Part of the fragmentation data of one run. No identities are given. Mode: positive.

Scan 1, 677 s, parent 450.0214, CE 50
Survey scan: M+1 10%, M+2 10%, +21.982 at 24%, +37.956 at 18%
54.064,77
125.950,100

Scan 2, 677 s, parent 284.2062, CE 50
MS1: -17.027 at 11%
83.879,98
87.880,84
109.918,100
116.896,85
218.965,85

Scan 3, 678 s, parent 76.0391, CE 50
40.220,50
53.231,51
76.040,100

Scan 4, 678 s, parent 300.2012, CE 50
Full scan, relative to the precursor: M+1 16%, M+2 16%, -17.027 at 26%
57.768,79
89.086,100
89.432,79
98.370,91
223.155,84

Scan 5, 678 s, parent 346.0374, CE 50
81.458,100
151.633,99

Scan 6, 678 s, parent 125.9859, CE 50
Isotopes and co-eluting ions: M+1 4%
103.403,49
108.044,100

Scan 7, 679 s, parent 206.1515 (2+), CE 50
52.397,20
58.065,53
60.080,27
70.065,32
84.081,55
89.594,24
112.309,22
206.151,100
216.948,25
406.927,24

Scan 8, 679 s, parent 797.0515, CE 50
110.071,90
156.115,90
216.268,82
575.240,100

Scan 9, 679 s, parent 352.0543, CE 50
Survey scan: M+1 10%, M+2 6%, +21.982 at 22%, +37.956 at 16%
68.845,43
71.284,51
95.747,52
223.012,100
298.598,49
352.053,97

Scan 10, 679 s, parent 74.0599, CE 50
46.065,100
74.060,6

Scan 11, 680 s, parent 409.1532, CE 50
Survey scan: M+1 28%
60.683,50
78.829,58
96.031,61
105.512,69
260.084,74
306.091,100

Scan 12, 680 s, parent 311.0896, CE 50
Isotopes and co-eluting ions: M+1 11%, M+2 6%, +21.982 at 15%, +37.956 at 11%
59.617,59
64.236,53
78.017,100
84.044,52
85.206,53
156.022,59
219.682,54
251.480,58
298.463,55

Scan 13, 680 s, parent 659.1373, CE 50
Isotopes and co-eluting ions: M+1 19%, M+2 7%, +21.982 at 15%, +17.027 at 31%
93.919,34
183.807,29
223.011,38
223.154,28
302.973,34
324.217,32
352.056,100

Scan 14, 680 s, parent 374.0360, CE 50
64.247,63
64.745,63
67.461,59
70.065,100
73.400,58
74.612,63
170.672,54
233.960,55
359.526,71
374.037,82

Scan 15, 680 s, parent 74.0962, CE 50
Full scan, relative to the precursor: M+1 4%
46.065,11
74.096,100

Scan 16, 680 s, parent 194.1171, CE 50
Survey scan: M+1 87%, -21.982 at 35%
58.065,28
107.049,17
135.044,100
194.117,71

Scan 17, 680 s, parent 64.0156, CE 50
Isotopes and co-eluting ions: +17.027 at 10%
53.890,100

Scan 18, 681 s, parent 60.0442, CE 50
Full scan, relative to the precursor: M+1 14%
42.034,2
43.018,33
60.044,100

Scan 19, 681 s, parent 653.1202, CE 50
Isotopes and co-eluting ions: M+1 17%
99.757,67
116.371,77
117.052,57
347.041,100
347.091,80

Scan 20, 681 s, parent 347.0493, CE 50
70.065,37
78.922,37
84.081,63
97.076,62
112.100,100
116.865,37
150.108,45
221.094,58
275.825,40

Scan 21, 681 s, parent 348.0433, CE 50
59.363,10
91.288,8
136.061,100

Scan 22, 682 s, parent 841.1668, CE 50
624.580,89
643.122,100

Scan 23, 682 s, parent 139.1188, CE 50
70.065,36
92.110,100
98.096,42
111.092,56

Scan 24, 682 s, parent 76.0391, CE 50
48.200,55
68.482,53
69.014,49
76.040,100

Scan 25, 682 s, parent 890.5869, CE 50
93.697,19
110.071,100
129.102,45
730.819,21

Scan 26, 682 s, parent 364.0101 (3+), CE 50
120.921,66
260.982,100

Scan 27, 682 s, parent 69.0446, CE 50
56.067,11
69.045,100

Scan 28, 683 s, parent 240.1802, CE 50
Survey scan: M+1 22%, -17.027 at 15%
81.315,100
184.000,91
190.088,87

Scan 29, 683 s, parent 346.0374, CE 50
56.277,91
56.965,100
110.263,90
111.333,86

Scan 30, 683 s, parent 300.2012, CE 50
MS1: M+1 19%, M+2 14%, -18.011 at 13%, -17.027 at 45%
56.734,100
70.670,98
74.974,88
85.098,95
94.290,97
262.805,93

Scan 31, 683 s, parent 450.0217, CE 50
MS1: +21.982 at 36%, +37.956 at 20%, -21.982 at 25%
54.987,93
205.181,85
280.254,100
347.813,88
397.278,90

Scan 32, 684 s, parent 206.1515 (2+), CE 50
58.065,26
60.081,8
68.860,3
70.065,13
84.081,32
100.617,3
101.003,3
116.052,3
116.917,3
128.106,4
138.090,4
206.152,100
241.155,8

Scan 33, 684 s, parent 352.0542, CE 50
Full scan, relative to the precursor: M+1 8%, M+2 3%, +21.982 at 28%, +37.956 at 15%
98.043,73
121.870,62
223.011,95
348.842,61
352.055,100

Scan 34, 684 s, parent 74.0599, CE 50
46.065,100
74.060,6

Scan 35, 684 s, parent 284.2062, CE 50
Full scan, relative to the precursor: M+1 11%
90.277,94
99.757,88
139.305,100
150.773,80
180.166,81

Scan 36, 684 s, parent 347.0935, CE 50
55.683,94
62.600,93
71.844,77
74.531,97
98.561,100
148.281,92
212.747,86
226.677,84
236.191,84

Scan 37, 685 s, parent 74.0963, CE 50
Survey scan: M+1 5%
46.065,10
74.096,100

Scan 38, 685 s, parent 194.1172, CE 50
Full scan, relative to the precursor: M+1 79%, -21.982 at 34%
58.065,22
107.049,23
135.044,100
194.118,51

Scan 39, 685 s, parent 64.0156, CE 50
48.359,100
48.677,84
52.528,78

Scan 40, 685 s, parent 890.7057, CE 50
413.782,87
428.240,95
437.220,69
444.260,81
505.760,76
513.048,81
518.514,78
538.364,82
551.373,79
564.359,85
576.107,81
577.082,89
668.355,89
688.003,76
690.611,100
703.920,91
725.672,81
726.029,88
767.807,100
816.437,89
833.367,80
865.723,80

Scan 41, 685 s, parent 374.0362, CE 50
55.014,28
70.065,100
185.941,26
249.885,33
309.747,28
374.036,43

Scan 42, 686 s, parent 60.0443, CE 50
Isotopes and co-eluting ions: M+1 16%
42.034,2
43.018,36
60.044,100

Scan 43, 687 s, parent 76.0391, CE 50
55.709,60
76.039,100

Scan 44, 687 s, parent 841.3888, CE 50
521.018,100
525.512,87

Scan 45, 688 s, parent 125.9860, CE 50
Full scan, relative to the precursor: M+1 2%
55.779,41
59.081,42
108.044,100

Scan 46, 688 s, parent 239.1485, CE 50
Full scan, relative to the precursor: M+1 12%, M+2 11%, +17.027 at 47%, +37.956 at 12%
70.066,55
89.060,100
131.117,37
142.030,30
225.258,32

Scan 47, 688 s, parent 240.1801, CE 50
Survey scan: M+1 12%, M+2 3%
54.361,87
73.322,83
74.989,87
93.194,90
110.540,100
111.201,96
120.895,91

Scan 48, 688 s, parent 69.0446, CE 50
44.840,14
69.045,100

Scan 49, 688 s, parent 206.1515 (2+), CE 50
55.054,2
57.401,2
58.065,28
59.073,3
60.081,9
67.374,2
70.065,17
84.081,35
103.300,2
126.091,2
128.107,4
138.091,2
152.107,2
183.149,3
184.157,2
206.152,100
241.154,10

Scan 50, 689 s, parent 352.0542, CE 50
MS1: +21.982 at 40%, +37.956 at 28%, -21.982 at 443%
53.509,84
53.579,86
58.865,80
70.156,85
71.253,90
126.234,83
230.923,100

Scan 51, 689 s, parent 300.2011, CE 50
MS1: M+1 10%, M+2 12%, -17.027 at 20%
52.693,100
64.866,72
89.260,79
156.488,76
236.066,75

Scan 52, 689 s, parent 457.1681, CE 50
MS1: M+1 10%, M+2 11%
55.515,94
66.336,95
70.161,99
95.203,94
97.619,88
231.807,100
305.139,99

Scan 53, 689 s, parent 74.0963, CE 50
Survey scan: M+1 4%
46.065,11
74.096,100

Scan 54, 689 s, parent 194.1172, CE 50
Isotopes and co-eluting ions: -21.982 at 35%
58.065,26
107.049,28
135.044,100
194.117,45

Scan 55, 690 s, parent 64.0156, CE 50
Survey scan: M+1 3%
42.298,98
45.471,94
59.818,100

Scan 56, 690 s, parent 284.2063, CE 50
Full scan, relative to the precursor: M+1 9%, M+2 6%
50.941,81
54.041,75
60.952,77
81.975,91
88.919,90
94.016,74
94.112,72
100.974,77
135.100,82
138.992,100
155.159,87
170.843,79
185.155,73
194.205,74
197.875,79
213.176,77
216.863,83
239.802,74
247.037,77
261.142,82
265.127,86
276.769,100

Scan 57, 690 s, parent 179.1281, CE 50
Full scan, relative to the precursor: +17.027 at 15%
43.318,96
45.069,85
51.500,83
53.098,99
54.800,98
70.065,87
106.581,93
114.215,100
132.408,97

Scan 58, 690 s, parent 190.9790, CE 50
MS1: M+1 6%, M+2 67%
66.543,100
66.986,88
98.799,86
99.543,84
100.230,78

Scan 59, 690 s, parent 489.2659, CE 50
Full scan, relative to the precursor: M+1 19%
65.006,84
127.968,100
407.063,96

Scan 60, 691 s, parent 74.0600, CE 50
46.065,100
74.060,7

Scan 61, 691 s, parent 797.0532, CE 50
410.223,96
434.022,82
456.416,88
459.620,73
546.772,79
554.273,91
583.115,93
640.682,91
699.975,98
705.484,94
719.401,95
732.300,100
741.580,90

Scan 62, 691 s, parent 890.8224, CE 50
432.561,100
513.466,78
648.296,80

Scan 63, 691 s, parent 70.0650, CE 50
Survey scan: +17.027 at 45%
59.373,13
70.065,100

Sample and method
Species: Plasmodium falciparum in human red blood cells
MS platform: Thermo Orbitrap Exploris 240
Sample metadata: strain: PfD7-GFP; material: red blood cells; health: infected; time: 12 h; treatment: vehicle (DMSO); chromatography: HILIC; Atlantis Premier BEH Z-HILIC (100 x 2.1mm, 1.7um)
Project: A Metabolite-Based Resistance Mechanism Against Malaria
